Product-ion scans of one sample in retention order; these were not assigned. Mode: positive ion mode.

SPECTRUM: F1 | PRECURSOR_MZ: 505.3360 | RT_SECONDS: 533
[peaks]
pico 95.0866 intens. 20; pico 110.1066 intens. 16; pico 158.9586 intens. 16; pico 163.1515 intens. 20; pico 184.9857 intens. 23; pico 267.9560 intens. 20; pico 349.2474 intens. 22; pico 466.3225 intens. 18; pico 502.3370 intens. 18; pico 505.3354 intens. 100

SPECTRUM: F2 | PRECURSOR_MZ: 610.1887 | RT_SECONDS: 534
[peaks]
pico 63.9646 intens. 43; pico 147.0636 intens. 70; pico 221.0836 intens. 45; pico 225.0431 intens. 58; pico 266.9992 intens. 100; pico 281.0500 intens. 74; pico 285.0060 intens. 72; pico 299.0628 intens. 58; pico 355.0635 intens. 56; pico 608.4217 intens. 57

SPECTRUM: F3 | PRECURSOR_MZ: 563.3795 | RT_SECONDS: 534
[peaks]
pico 130.1588 intens. 15; pico 205.0835 intens. 14; pico 210.1335 intens. 24; pico 226.9498 intens. 26; pico 372.3124 intens. 13; pico 506.2985 intens. 14; pico 523.4036 intens. 17; pico 561.4036 intens. 24; pico 561.4842 intens. 13; pico 563.3796 intens. 100

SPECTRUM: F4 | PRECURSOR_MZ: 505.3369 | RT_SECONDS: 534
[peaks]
pico 145.0968 intens. 16; pico 162.9989 intens. 16; pico 164.1087 intens. 17; pico 183.0956 intens. 16; pico 183.1198 intens. 16; pico 199.1388 intens. 16; pico 258.2134 intens. 20; pico 315.2791 intens. 16; pico 421.2187 intens. 18; pico 505.3346 intens. 100

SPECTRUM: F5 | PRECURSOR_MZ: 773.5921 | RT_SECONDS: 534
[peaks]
pico 219.1736 intens. 52; pico 220.1794 intens. 36; pico 222.8772 intens. 32; pico 222.9545 intens. 34; pico 305.1937 intens. 45; pico 333.2911 intens. 36; pico 379.1835 intens. 32; pico 451.2570 intens. 32; pico 687.4759 intens. 33; pico 773.5888 intens. 100

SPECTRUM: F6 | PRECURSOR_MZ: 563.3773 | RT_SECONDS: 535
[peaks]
pico 123.0911 intens. 13; pico 158.9651 intens. 15; pico 212.1464 intens. 14; pico 226.9556 intens. 24; pico 363.1602 intens. 15; pico 389.2094 intens. 14; pico 494.8102 intens. 15; pico 560.6781 intens. 14; pico 561.3968 intens. 26; pico 563.3742 intens. 100

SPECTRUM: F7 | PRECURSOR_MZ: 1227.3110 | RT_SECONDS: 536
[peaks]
pico 226.9506 intens. 31; pico 276.1958 intens. 24; pico 285.0043 intens. 28; pico 355.0580 intens. 39; pico 356.0755 intens. 35; pico 357.0639 intens. 34; pico 429.0909 intens. 44; pico 430.0855 intens. 38; pico 1225.3049 intens. 58; pico 1227.2980 intens. 100

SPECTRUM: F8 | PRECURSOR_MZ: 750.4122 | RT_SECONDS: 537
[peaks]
pico 235.0586 intens. 7; pico 637.2960 intens. 6; pico 693.3525 intens. 21; pico 694.3450 intens. 10; pico 695.3524 intens. 7; pico 696.3390 intens. 9; pico 709.3827 intens. 100; pico 710.3796 intens. 32; pico 711.3812 intens. 42; pico 712.3876 intens. 25

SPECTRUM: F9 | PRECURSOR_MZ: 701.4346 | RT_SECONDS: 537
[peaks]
pico 226.9587 intens. 26; pico 589.3090 intens. 61; pico 590.3061 intens. 32; pico 601.3082 intens. 29; pico 629.3359 intens. 29; pico 644.3619 intens. 100; pico 645.3677 intens. 77; pico 645.4191 intens. 27; pico 646.3699 intens. 69; pico 701.4286 intens. 43

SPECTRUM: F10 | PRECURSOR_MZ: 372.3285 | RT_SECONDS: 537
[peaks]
pico 88.0494 intens. 16; pico 164.1395 intens. 15; pico 212.1442 intens. 15; pico 246.2031 intens. 16; pico 298.1800 intens. 15; pico 356.2917 intens. 20; pico 357.2985 intens. 19; pico 370.3032 intens. 24; pico 370.3300 intens. 14; pico 372.3246 intens. 100

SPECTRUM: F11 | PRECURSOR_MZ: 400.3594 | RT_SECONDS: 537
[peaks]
pico 123.9938 intens. 17; pico 129.9796 intens. 15; pico 134.1007 intens. 15; pico 191.9724 intens. 13; pico 245.1770 intens. 14; pico 347.6946 intens. 20; pico 370.3099 intens. 31; pico 384.3304 intens. 46; pico 385.3254 intens. 25; pico 400.3562 intens. 100

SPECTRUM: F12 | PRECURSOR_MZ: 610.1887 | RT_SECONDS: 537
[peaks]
pico 149.0435 intens. 94; pico 188.9044 intens. 55; pico 266.9979 intens. 57; pico 281.0514 intens. 77; pico 285.0180 intens. 73; pico 299.0573 intens. 100; pico 355.0706 intens. 82; pico 356.0695 intens. 54; pico 418.9944 intens. 62; pico 608.4222 intens. 53

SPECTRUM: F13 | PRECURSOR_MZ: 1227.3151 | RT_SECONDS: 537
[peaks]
pico 281.0513 intens. 41; pico 282.0372 intens. 32; pico 283.0453 intens. 49; pico 285.0113 intens. 40; pico 355.0639 intens. 46; pico 357.0727 intens. 57; pico 358.0666 intens. 38; pico 373.0939 intens. 79; pico 429.0857 intens. 41; pico 1225.2963 intens. 100

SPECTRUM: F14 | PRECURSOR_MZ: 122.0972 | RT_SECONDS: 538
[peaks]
pico 56.0383 intens. 31; pico 92.0495 intens. 20; pico 94.0635 intens. 31; pico 96.0057 intens. 13; pico 106.0658 intens. 100; pico 107.0728 intens. 83; pico 108.0778 intens. 24; pico 120.0890 intens. 30; pico 122.0977 intens. 73

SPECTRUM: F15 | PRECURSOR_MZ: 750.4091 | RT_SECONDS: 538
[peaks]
pico 333.0760 intens. 7; pico 653.3085 intens. 8; pico 693.3414 intens. 29; pico 694.3539 intens. 11; pico 695.3466 intens. 18; pico 709.3801 intens. 100; pico 710.3823 intens. 46; pico 711.3787 intens. 55; pico 712.3812 intens. 41; pico 713.3824 intens. 11

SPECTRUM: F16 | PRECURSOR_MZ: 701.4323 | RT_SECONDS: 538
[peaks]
pico 121.0768 intens. 28; pico 226.9518 intens. 71; pico 383.1358 intens. 22; pico 589.3051 intens. 95; pico 629.3121 intens. 29; pico 644.3672 intens. 37; pico 645.3630 intens. 100; pico 646.3485 intens. 38; pico 699.4625 intens. 59; pico 701.4282 intens. 74

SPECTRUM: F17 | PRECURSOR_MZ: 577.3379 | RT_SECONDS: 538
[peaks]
pico 186.9495 intens. 25; pico 224.9444 intens. 32; pico 240.9554 intens. 100; pico 242.9558 intens. 73; pico 243.9570 intens. 25; pico 409.1449 intens. 50; pico 410.1471 intens. 42; pico 411.1308 intens. 38; pico 535.4541 intens. 25; pico 575.5267 intens. 27

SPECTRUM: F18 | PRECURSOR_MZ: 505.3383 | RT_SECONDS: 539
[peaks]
pico 158.0917 intens. 19; pico 175.1160 intens. 20; pico 184.8911 intens. 18; pico 331.2091 intens. 21; pico 356.3430 intens. 17; pico 465.2853 intens. 25; pico 503.3174 intens. 45; pico 503.4351 intens. 24; pico 503.8257 intens. 17; pico 505.3326 intens. 100

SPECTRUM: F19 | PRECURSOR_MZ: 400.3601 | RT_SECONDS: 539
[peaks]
pico 135.1168 intens. 10; pico 182.0900 intens. 10; pico 191.1818 intens. 9; pico 213.0550 intens. 10; pico 224.1064 intens. 11; pico 287.2195 intens. 9; pico 296.1934 intens. 9; pico 370.3023 intens. 11; pico 384.3194 intens. 26; pico 400.3544 intens. 100

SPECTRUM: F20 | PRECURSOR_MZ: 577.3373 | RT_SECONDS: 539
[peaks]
pico 161.1341 intens. 18; pico 170.9290 intens. 25; pico 188.9516 intens. 22; pico 240.9585 intens. 100; pico 242.9568 intens. 79; pico 243.9567 intens. 23; pico 409.1479 intens. 40; pico 533.3878 intens. 31; pico 575.3902 intens. 17; pico 577.3319 intens. 36

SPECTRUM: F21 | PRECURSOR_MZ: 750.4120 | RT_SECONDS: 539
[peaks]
pico 523.2164 intens. 8; pico 537.3898 intens. 6; pico 693.3442 intens. 25; pico 694.3539 intens. 7; pico 695.3481 intens. 11; pico 709.3799 intens. 100; pico 710.3782 intens. 52; pico 711.3794 intens. 48; pico 712.3760 intens. 19; pico 713.3847 intens. 6

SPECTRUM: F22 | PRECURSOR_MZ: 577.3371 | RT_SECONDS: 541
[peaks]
pico 168.9367 intens. 28; pico 186.9466 intens. 33; pico 224.9453 intens. 17; pico 240.9599 intens. 100; pico 241.9601 intens. 22; pico 242.9548 intens. 69; pico 409.1474 intens. 72; pico 411.1421 intens. 22; pico 535.3774 intens. 21; pico 577.3337 intens. 27

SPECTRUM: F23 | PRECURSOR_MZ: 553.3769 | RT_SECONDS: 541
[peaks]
pico 188.1117 intens. 41; pico 313.1746 intens. 49; pico 343.2033 intens. 36; pico 436.6884 intens. 33; pico 509.3708 intens. 37; pico 548.3845 intens. 35; pico 550.3765 intens. 33; pico 550.6287 intens. 100; pico 551.3606 intens. 81; pico 551.4067 intens. 53

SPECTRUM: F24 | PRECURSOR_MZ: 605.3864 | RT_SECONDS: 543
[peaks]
pico 155.0706 intens. 12; pico 433.9771 intens. 11; pico 537.3968 intens. 100; pico 538.1698 intens. 11; pico 538.3977 intens. 49; pico 539.4088 intens. 16; pico 540.3941 intens. 17; pico 563.4340 intens. 14; pico 603.4140 intens. 19; pico 603.4489 intens. 11

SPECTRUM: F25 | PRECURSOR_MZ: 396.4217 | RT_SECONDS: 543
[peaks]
pico 130.1567 intens. 46; pico 144.1402 intens. 26; pico 236.1216 intens. 32; pico 304.1170 intens. 32; pico 338.2073 intens. 58; pico 340.3562 intens. 44; pico 341.3615 intens. 60; pico 379.2820 intens. 25; pico 394.2399 intens. 28; pico 396.4199 intens. 100

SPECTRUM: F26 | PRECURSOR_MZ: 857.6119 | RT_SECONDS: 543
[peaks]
pico 79.1128 intens. 17; pico 273.0363 intens. 19; pico 727.5176 intens. 18; pico 728.5084 intens. 20; pico 755.4894 intens. 100; pico 756.4991 intens. 53; pico 757.5127 intens. 32; pico 813.5756 intens. 26; pico 855.5900 intens. 20; pico 857.6086 intens. 18

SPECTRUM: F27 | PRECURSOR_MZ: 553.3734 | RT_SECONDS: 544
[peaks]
pico 117.9632 intens. 44; pico 159.1170 intens. 29; pico 254.1523 intens. 29; pico 300.3597 intens. 29; pico 311.2954 intens. 30; pico 394.4065 intens. 29; pico 509.3719 intens. 31; pico 550.6309 intens. 100; pico 551.3640 intens. 47; pico 551.4141 intens. 97

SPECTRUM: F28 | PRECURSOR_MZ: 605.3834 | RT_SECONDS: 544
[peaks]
pico 190.9426 intens. 9; pico 199.0184 intens. 9; pico 248.2628 intens. 11; pico 260.1525 intens. 9; pico 322.1658 intens. 9; pico 537.3963 intens. 100; pico 538.3967 intens. 35; pico 539.3831 intens. 12; pico 540.3956 intens. 9; pico 590.1485 intens. 9

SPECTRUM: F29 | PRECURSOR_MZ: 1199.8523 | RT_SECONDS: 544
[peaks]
pico 537.3920 intens. 100; pico 538.3971 intens. 29; pico 539.4048 intens. 14; pico 685.4399 intens. 9; pico 686.4385 intens. 11

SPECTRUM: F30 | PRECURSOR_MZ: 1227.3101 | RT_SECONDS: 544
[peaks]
pico 268.0065 intens. 16; pico 300.0555 intens. 24; pico 355.0641 intens. 17; pico 356.0672 intens. 19; pico 357.0670 intens. 18; pico 360.0275 intens. 18; pico 431.0835 intens. 17; pico 579.3392 intens. 17; pico 1225.2837 intens. 44; pico 1227.3073 intens. 100

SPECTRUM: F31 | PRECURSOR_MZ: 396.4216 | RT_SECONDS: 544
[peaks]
pico 120.0831 intens. 30; pico 131.1623 intens. 28; pico 145.0995 intens. 27; pico 186.1600 intens. 29; pico 198.0229 intens. 33; pico 203.0879 intens. 27; pico 213.0116 intens. 31; pico 273.2406 intens. 28; pico 340.3445 intens. 72; pico 396.4193 intens. 100

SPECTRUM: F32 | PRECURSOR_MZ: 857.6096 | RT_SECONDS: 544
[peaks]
pico 133.1116 intens. 14; pico 341.1815 intens. 17; pico 349.1847 intens. 14; pico 699.4428 intens. 22; pico 755.4996 intens. 100; pico 756.5057 intens. 51; pico 757.5163 intens. 20; pico 771.5140 intens. 16; pico 813.5767 intens. 14; pico 853.6006 intens. 14

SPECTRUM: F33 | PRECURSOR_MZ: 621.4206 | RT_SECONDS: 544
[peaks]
pico 168.9352 intens. 23; pico 222.9498 intens. 25; pico 240.9583 intens. 100; pico 242.9568 intens. 87; pico 409.1462 intens. 32; pico 410.1506 intens. 23; pico 577.3278 intens. 47; pico 579.3320 intens. 50; pico 580.3381 intens. 27; pico 621.4164 intens. 64

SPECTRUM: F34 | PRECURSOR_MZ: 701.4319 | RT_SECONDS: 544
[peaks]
pico 286.0066 intens. 39; pico 510.0369 intens. 40; pico 523.3922 intens. 40; pico 537.3984 intens. 91; pico 545.4812 intens. 39; pico 634.9324 intens. 39; pico 645.3609 intens. 89; pico 646.3665 intens. 58; pico 699.4869 intens. 39; pico 701.4244 intens. 100

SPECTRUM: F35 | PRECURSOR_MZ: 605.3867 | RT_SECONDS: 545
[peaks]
pico 98.1097 intens. 9; pico 195.1680 intens. 10; pico 215.0526 intens. 9; pico 495.2804 intens. 15; pico 537.3931 intens. 100; pico 538.3956 intens. 39; pico 539.3937 intens. 36; pico 540.3900 intens. 11; pico 603.4238 intens. 9; pico 603.5732 intens. 9

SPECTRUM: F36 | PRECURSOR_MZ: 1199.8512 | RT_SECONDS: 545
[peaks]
pico 537.3934 intens. 100; pico 538.3970 intens. 38; pico 539.3901 intens. 16; pico 540.3837 intens. 6; pico 685.4344 intens. 17; pico 686.4351 intens. 13; pico 687.4554 intens. 5

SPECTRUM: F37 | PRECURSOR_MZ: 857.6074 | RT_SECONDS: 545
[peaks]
pico 226.9519 intens. 17; pico 727.5132 intens. 22; pico 755.4980 intens. 100; pico 756.5022 intens. 34; pico 757.5142 intens. 19; pico 801.5266 intens. 19; pico 812.5583 intens. 17; pico 853.5740 intens. 22; pico 854.5978 intens. 19; pico 855.5639 intens. 21

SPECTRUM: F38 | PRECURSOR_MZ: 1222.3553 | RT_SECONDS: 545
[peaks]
pico 281.0482 intens. 28; pico 285.0133 intens. 36; pico 299.0620 intens. 28; pico 341.0149 intens. 23; pico 355.0689 intens. 100; pico 356.0710 intens. 36; pico 359.0276 intens. 31; pico 371.1029 intens. 59; pico 429.0835 intens. 29; pico 577.3292 intens. 25

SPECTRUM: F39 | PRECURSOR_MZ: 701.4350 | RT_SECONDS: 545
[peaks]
pico 158.9764 intens. 26; pico 173.0808 intens. 25; pico 185.1119 intens. 26; pico 537.3829 intens. 29; pico 611.9144 intens. 23; pico 645.3643 intens. 34; pico 646.3613 intens. 34; pico 698.4901 intens. 28; pico 698.9899 intens. 34; pico 701.4285 intens. 100

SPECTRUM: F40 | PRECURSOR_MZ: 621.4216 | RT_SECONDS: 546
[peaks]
pico 168.9376 intens. 22; pico 240.9572 intens. 100; pico 242.9566 intens. 79; pico 243.9572 intens. 28; pico 409.1380 intens. 41; pico 410.1508 intens. 23; pico 577.3333 intens. 28; pico 578.3364 intens. 38; pico 579.3260 intens. 42; pico 621.4194 intens. 28

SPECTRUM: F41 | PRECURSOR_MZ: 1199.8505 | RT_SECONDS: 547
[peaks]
pico 537.3037 intens. 4; pico 537.3908 intens. 100; pico 538.3963 intens. 53; pico 539.3927 intens. 10; pico 685.4352 intens. 12; pico 686.4390 intens. 7

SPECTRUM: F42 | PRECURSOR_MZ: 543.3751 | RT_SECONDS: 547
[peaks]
pico 146.9415 intens. 53; pico 162.9319 intens. 96; pico 164.9308 intens. 39; pico 180.9477 intens. 46; pico 222.9605 intens. 40; pico 254.9648 intens. 44; pico 403.1435 intens. 41; pico 540.3911 intens. 100; pico 541.3932 intens. 91; pico 541.4466 intens. 79

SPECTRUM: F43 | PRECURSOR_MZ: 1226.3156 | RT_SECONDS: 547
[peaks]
pico 207.0331 intens. 39; pico 286.0096 intens. 52; pico 341.0138 intens. 78; pico 355.0715 intens. 100; pico 356.0686 intens. 44; pico 357.0687 intens. 100; pico 358.0566 intens. 36; pico 431.0828 intens. 78; pico 577.3315 intens. 77; pico 579.3279 intens. 44

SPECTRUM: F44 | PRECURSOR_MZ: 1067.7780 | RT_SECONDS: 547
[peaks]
pico 313.1753 intens. 28; pico 314.1762 intens. 20; pico 537.3915 intens. 63; pico 538.3953 intens. 24; pico 539.3955 intens. 16; pico 551.3951 intens. 13; pico 553.3684 intens. 100; pico 554.3641 intens. 43; pico 555.3537 intens. 15; pico 555.3904 intens. 21

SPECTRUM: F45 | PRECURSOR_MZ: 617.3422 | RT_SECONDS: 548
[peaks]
pico 168.9398 intens. 27; pico 186.9482 intens. 25; pico 216.9813 intens. 29; pico 222.9506 intens. 28; pico 240.9586 intens. 100; pico 242.9573 intens. 45; pico 409.1457 intens. 45; pico 577.3322 intens. 83; pico 578.3384 intens. 41; pico 579.3329 intens. 23

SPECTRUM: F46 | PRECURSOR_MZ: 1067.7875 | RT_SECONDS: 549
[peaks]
pico 143.0286 intens. 13; pico 163.1478 intens. 14; pico 313.1783 intens. 28; pico 537.3844 intens. 43; pico 538.3936 intens. 47; pico 551.4054 intens. 27; pico 553.3711 intens. 100; pico 554.3700 intens. 22; pico 555.3741 intens. 15; pico 556.3723 intens. 24

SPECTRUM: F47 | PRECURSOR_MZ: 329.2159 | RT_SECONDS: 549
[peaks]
pico 134.9389 intens. 100; pico 144.9331 intens. 37; pico 162.9353 intens. 87; pico 164.9299 intens. 37; pico 180.9495 intens. 47; pico 182.9441 intens. 51; pico 222.9919 intens. 36; pico 232.9919 intens. 41; pico 245.0150 intens. 42; pico 287.0540 intens. 33

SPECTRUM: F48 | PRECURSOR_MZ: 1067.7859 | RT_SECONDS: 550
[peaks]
pico 313.1798 intens. 73; pico 313.2364 intens. 13; pico 376.9392 intens. 12; pico 491.8133 intens. 13; pico 537.3933 intens. 39; pico 538.4026 intens. 27; pico 553.3752 intens. 100; pico 554.3901 intens. 48; pico 555.3771 intens. 52; pico 556.4063 intens. 18

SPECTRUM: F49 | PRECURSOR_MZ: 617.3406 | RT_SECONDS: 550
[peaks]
pico 162.9382 intens. 16; pico 168.9402 intens. 17; pico 186.9488 intens. 18; pico 240.9584 intens. 100; pico 242.9568 intens. 24; pico 329.1096 intens. 18; pico 331.1119 intens. 20; pico 409.1461 intens. 29; pico 577.3215 intens. 24; pico 579.3368 intens. 18

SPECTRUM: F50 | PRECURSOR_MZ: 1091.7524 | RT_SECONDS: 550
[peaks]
pico 240.9563 intens. 41; pico 242.9535 intens. 25; pico 244.9432 intens. 9; pico 409.1457 intens. 36; pico 410.1461 intens. 7; pico 411.1431 intens. 23; pico 577.3317 intens. 100; pico 578.3331 intens. 36; pico 579.3340 intens. 54; pico 580.3357 intens. 42

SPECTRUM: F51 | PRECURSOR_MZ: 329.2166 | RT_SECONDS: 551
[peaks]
pico 131.0034 intens. 42; pico 134.9442 intens. 72; pico 152.9490 intens. 45; pico 153.0250 intens. 42; pico 156.9376 intens. 42; pico 162.9376 intens. 54; pico 180.9440 intens. 100; pico 181.0477 intens. 51; pico 182.9443 intens. 54; pico 222.9999 intens. 42

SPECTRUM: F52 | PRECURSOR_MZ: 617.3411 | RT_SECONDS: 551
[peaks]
pico 162.9384 intens. 32; pico 164.9315 intens. 24; pico 216.9844 intens. 19; pico 218.9992 intens. 28; pico 220.9791 intens. 30; pico 240.9573 intens. 100; pico 329.1055 intens. 34; pico 409.1448 intens. 40; pico 577.3323 intens. 55; pico 578.3326 intens. 24

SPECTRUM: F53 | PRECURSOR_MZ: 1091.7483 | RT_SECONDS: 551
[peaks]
pico 143.0203 intens. 8; pico 240.9592 intens. 22; pico 242.9560 intens. 10; pico 409.1469 intens. 23; pico 411.1384 intens. 15; pico 537.3875 intens. 7; pico 577.3331 intens. 100; pico 578.3347 intens. 33; pico 579.3333 intens. 61; pico 580.3297 intens. 18

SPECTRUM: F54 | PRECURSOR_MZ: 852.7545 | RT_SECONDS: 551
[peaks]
pico 115.0266 intens. 16; pico 143.0158 intens. 100; pico 144.0191 intens. 21; pico 145.0130 intens. 15; pico 258.0218 intens. 14; pico 339.2074 intens. 15; pico 516.4074 intens. 15; pico 755.4665 intens. 36; pico 755.5193 intens. 30; pico 807.9957 intens. 16

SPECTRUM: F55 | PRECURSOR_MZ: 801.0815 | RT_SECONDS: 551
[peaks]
pico 162.9363 intens. 64; pico 375.1859 intens. 65; pico 460.7762 intens. 55; pico 537.3932 intens. 85; pico 543.3702 intens. 85; pico 543.8738 intens. 100; pico 544.3795 intens. 55; pico 544.8707 intens. 59; pico 749.3638 intens. 86; pico 751.3679 intens. 54

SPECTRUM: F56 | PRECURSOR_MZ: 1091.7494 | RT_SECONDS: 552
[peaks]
pico 240.9579 intens. 11; pico 242.9624 intens. 12; pico 409.1473 intens. 20; pico 410.1508 intens. 17; pico 411.1441 intens. 11; pico 537.3848 intens. 7; pico 577.3337 intens. 100; pico 578.3370 intens. 23; pico 579.3306 intens. 54; pico 580.3359 intens. 26

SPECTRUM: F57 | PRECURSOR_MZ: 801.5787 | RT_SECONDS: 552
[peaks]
pico 218.9954 intens. 36; pico 222.9975 intens. 35; pico 329.1071 intens. 96; pico 331.1038 intens. 41; pico 537.3932 intens. 42; pico 543.8818 intens. 47; pico 544.3641 intens. 68; pico 544.8727 intens. 48; pico 749.3620 intens. 100; pico 750.3719 intens. 71

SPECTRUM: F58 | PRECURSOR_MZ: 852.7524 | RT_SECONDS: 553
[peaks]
pico 139.1159 intens. 28; pico 143.0181 intens. 100; pico 144.0230 intens. 35; pico 145.0147 intens. 28; pico 339.1561 intens. 24; pico 382.8902 intens. 29; pico 755.4955 intens. 38; pico 783.5525 intens. 25; pico 807.9674 intens. 29; pico 808.0167 intens. 29

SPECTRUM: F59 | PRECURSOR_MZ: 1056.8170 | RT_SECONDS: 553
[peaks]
pico 537.3940 intens. 100; pico 538.3969 intens. 92; pico 539.3945 intens. 53; pico 540.3965 intens. 16; pico 541.4050 intens. 4

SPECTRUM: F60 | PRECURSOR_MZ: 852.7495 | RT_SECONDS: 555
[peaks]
pico 143.0140 intens. 100; pico 163.0778 intens. 19; pico 184.8829 intens. 19; pico 270.8799 intens. 19; pico 329.2272 intens. 26; pico 330.1196 intens. 19; pico 587.0092 intens. 20; pico 687.6434 intens. 19; pico 755.4946 intens. 20; pico 807.9858 intens. 26

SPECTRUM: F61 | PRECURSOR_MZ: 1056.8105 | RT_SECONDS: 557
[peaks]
pico 537.3934 intens. 74; pico 538.3975 intens. 100; pico 539.3966 intens. 52; pico 540.3952 intens. 21

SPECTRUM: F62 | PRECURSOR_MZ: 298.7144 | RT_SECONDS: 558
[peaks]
pico 110.9746 intens. 35; pico 126.9526 intens. 30; pico 129.9864 intens. 24; pico 144.9654 intens. 40; pico 145.9718 intens. 25; pico 146.9965 intens. 33; pico 162.9763 intens. 33; pico 198.9803 intens. 26; pico 201.0005 intens. 38; pico 216.9800 intens. 100

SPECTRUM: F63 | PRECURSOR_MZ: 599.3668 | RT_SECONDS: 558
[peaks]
pico 144.9598 intens. 57; pico 198.9749 intens. 41; pico 216.9826 intens. 98; pico 219.1739 intens. 79; pico 234.9954 intens. 72; pico 385.1700 intens. 100; pico 386.1809 intens. 27; pico 387.1786 intens. 24; pico 403.1836 intens. 25; pico 599.3615 intens. 95

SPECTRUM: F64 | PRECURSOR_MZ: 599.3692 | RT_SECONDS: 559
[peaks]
pico 162.9743 intens. 22; pico 198.9696 intens. 22; pico 216.9845 intens. 76; pico 234.9906 intens. 95; pico 253.0045 intens. 25; pico 385.1723 intens. 100; pico 386.1772 intens. 24; pico 387.1689 intens. 28; pico 403.1842 intens. 44; pico 599.3631 intens. 36

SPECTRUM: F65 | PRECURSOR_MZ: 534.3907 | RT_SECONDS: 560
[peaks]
pico 96.0095 intens. 67; pico 153.0028 intens. 88; pico 216.9907 intens. 97; pico 232.9337 intens. 100; pico 352.1732 intens. 65; pico 383.3419 intens. 69; pico 385.1701 intens. 91; pico 386.1659 intens. 69; pico 387.1877 intens. 85; pico 495.8247 intens. 76

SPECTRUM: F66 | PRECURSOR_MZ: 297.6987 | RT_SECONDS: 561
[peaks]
pico 110.9747 intens. 46; pico 126.9505 intens. 100; pico 140.9176 intens. 58; pico 144.9613 intens. 58; pico 162.9769 intens. 50; pico 196.1115 intens. 39; pico 198.9700 intens. 75; pico 216.9871 intens. 66; pico 219.0209 intens. 40; pico 234.9950 intens. 86

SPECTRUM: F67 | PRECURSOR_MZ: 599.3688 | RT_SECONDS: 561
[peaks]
pico 144.9609 intens. 28; pico 162.9680 intens. 24; pico 198.9696 intens. 24; pico 214.9246 intens. 31; pico 216.9842 intens. 100; pico 234.9934 intens. 38; pico 253.0074 intens. 30; pico 385.1694 intens. 80; pico 386.1780 intens. 32; pico 599.3666 intens. 27

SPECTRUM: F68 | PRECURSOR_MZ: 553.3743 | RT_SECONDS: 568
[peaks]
pico 115.0202 intens. 82; pico 115.9602 intens. 99; pico 202.1131 intens. 74; pico 313.1693 intens. 100; pico 321.9355 intens. 82; pico 370.3108 intens. 74; pico 415.3008 intens. 74; pico 452.1711 intens. 78; pico 548.6741 intens. 89; pico 551.7367 intens. 78

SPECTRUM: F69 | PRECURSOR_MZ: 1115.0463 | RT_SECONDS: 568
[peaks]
pico 150.9879 intens. 19; pico 192.9747 intens. 19; pico 194.0351 intens. 100; pico 196.0266 intens. 32; pico 197.0402 intens. 24; pico 303.8152 intens. 20; pico 620.7339 intens. 25; pico 739.3582 intens. 30; pico 814.1609 intens. 24; pico 935.0536 intens. 17

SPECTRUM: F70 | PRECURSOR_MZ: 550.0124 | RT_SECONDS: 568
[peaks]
pico 115.9618 intens. 100; pico 172.8870 intens. 29; pico 187.1251 intens. 29; pico 205.0808 intens. 32; pico 320.9110 intens. 28; pico 321.9274 intens. 28; pico 366.7498 intens. 26; pico 454.9305 intens. 34; pico 507.8520 intens. 26; pico 517.4211 intens. 26

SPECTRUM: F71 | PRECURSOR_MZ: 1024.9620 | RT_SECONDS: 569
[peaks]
pico 517.8425 intens. 30; pico 605.3593 intens. 32; pico 737.4764 intens. 40; pico 891.9345 intens. 33; pico 913.1702 intens. 30; pico 963.9393 intens. 31; pico 985.9822 intens. 58; pico 1001.9448 intens. 100; pico 1002.1785 intens. 30; pico 1003.9915 intens. 34

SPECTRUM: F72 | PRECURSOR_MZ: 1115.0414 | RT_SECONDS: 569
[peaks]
pico 132.9875 intens. 14; pico 173.1620 intens. 13; pico 176.0206 intens. 23; pico 194.0349 intens. 100; pico 196.0302 intens. 70; pico 206.0397 intens. 19; pico 318.1344 intens. 15; pico 907.0458 intens. 15; pico 915.4872 intens. 13; pico 921.9724 intens. 13

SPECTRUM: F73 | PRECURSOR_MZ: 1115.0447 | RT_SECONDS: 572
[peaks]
pico 121.0987 intens. 11; pico 123.9827 intens. 9; pico 185.0101 intens. 9; pico 193.1129 intens. 9; pico 194.0345 intens. 100; pico 196.0322 intens. 54; pico 197.0268 intens. 9; pico 197.0799 intens. 10; pico 553.6456 intens. 10; pico 613.5051 intens. 9

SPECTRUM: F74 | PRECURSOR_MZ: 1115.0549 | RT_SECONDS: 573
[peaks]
pico 164.9999 intens. 7; pico 170.9455 intens. 7; pico 192.0197 intens. 10; pico 194.0352 intens. 100; pico 195.0390 intens. 14; pico 196.0332 intens. 32; pico 197.0385 intens. 6; pico 280.0131 intens. 7; pico 612.1899 intens. 7; pico 1048.5950 intens. 7

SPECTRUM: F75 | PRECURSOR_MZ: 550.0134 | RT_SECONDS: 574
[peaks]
pico 106.9592 intens. 32; pico 115.9617 intens. 100; pico 158.0942 intens. 29; pico 194.8038 intens. 29; pico 313.1767 intens. 29; pico 321.9305 intens. 29; pico 413.3359 intens. 29; pico 454.9390 intens. 37; pico 477.4557 intens. 29; pico 546.9553 intens. 29

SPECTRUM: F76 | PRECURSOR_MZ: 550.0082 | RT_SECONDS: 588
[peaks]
pico 115.9579 intens. 100; pico 121.9478 intens. 24; pico 205.9596 intens. 23; pico 238.9590 intens. 21; pico 327.9642 intens. 34; pico 360.0494 intens. 23; pico 415.1668 intens. 26; pico 430.8730 intens. 25; pico 442.4934 intens. 24; pico 450.4839 intens. 26

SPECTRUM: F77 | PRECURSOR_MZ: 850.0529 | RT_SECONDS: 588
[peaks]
pico 210.9308 intens. 29; pico 384.3640 intens. 30; pico 497.9281 intens. 30; pico 550.7369 intens. 29; pico 660.6491 intens. 25; pico 698.1796 intens. 29; pico 710.9166 intens. 33; pico 719.7531 intens. 33; pico 808.0018 intens. 100; pico 809.0008 intens. 33

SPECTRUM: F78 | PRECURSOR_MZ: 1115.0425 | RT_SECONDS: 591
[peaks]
pico 97.0048 intens. 14; pico 135.1445 intens. 17; pico 143.8410 intens. 14; pico 184.9181 intens. 13; pico 194.0343 intens. 100; pico 195.0261 intens. 19; pico 196.0315 intens. 44; pico 196.0559 intens. 13; pico 215.1400 intens. 18; pico 431.8445 intens. 14

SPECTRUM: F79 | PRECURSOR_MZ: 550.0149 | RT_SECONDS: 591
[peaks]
pico 95.0078 intens. 21; pico 107.9763 intens. 24; pico 114.9604 intens. 22; pico 115.9585 intens. 100; pico 166.9408 intens. 21; pico 229.9177 intens. 21; pico 297.2594 intens. 21; pico 335.3145 intens. 21; pico 391.9274 intens. 21; pico 424.8130 intens. 24

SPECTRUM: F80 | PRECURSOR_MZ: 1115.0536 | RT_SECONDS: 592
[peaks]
pico 176.0178 intens. 19; pico 194.0363 intens. 100; pico 196.0335 intens. 34; pico 211.9928 intens. 17; pico 301.1358 intens. 18; pico 447.7547 intens. 17; pico 660.9554 intens. 16; pico 861.5113 intens. 16; pico 876.8083 intens. 20; pico 905.6426 intens. 16

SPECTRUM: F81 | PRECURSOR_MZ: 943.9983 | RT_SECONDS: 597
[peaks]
pico 404.4853 intens. 30; pico 433.4753 intens. 24; pico 476.3120 intens. 24; pico 542.8754 intens. 23; pico 561.1306 intens. 25; pico 632.6863 intens. 26; pico 726.0613 intens. 22; pico 809.6345 intens. 22; pico 850.2905 intens. 23; pico 943.9847 intens. 100

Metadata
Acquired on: maXis
Run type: standard
Dose: 10 µM
Extract: methanol
Project: NIH Pharmacologically Active Library
